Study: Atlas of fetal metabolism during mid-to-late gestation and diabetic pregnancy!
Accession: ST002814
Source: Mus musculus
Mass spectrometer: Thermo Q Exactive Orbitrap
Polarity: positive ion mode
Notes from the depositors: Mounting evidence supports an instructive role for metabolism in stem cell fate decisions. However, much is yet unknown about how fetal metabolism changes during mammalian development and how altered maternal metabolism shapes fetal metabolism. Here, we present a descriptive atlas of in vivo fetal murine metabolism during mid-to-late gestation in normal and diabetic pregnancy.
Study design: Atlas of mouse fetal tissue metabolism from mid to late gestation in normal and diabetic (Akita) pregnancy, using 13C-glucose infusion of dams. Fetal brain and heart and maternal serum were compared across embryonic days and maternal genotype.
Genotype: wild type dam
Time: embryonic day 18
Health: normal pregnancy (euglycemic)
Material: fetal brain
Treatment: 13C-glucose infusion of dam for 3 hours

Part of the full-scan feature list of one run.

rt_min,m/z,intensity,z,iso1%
6.24,160.1390,1.2e5,-,-
6.24,393.1679,1.0e5,-,-
6.24,212.0151,9.6e4,-,-
6.24,162.1233,8.8e4,-,-
6.24,160.1246,8.2e4,-,-
6.24,188.0348,8.0e4,-,-
6.24,160.1049,6.7e4,-,-
6.24,160.1218,4.1e4,-,-
6.24,160.1441,3.9e4,-,-
6.24,181.0080,2.9e4,-,-
6.24,146.1000,2.6e4,-,-
6.24,234.9820,2.3e4,-,-
6.24,169.1221,2.0e4,-,-
6.24,365.2059,1.7e4,-,-
6.24,170.1283,1.4e4,-,-
6.29,203.1387,1.7e5,-,-
6.29,161.1301,1.1e5,-,-
6.29,175.0575,1.1e5,-,-
6.29,213.0631,4.4e4,-,-
6.29,150.1205,2.4e4,-,-
6.29,149.0262,2.0e4,-,-
6.35,160.1101,1.8e5,-,-
6.35,162.0922,1.8e5,-,-
6.35,160.1133,8.7e4,-,-
6.35,146.1650,8.1e4,-,-
6.35,160.1612,6.3e4,-,-
6.35,146.1361,6.2e4,-,-
6.35,160.1066,5.2e4,-,-
6.35,146.0974,4.4e4,-,-
6.35,203.1023,3.9e4,-,-
6.35,145.0970,2.4e4,-,-
6.35,274.1867,2.4e4,-,-
6.35,224.1277,1.7e4,-,-
6.35,407.1092,1.4e4,-,-
6.40,160.0772,9.8e4,-,-
6.40,596.2154,9.3e4,-,-
6.40,146.1641,7.2e4,-,-
6.40,247.1284,5.5e4,-,-
6.40,142.0861,2.9e4,-,-
6.40,155.0101,2.4e4,-,-
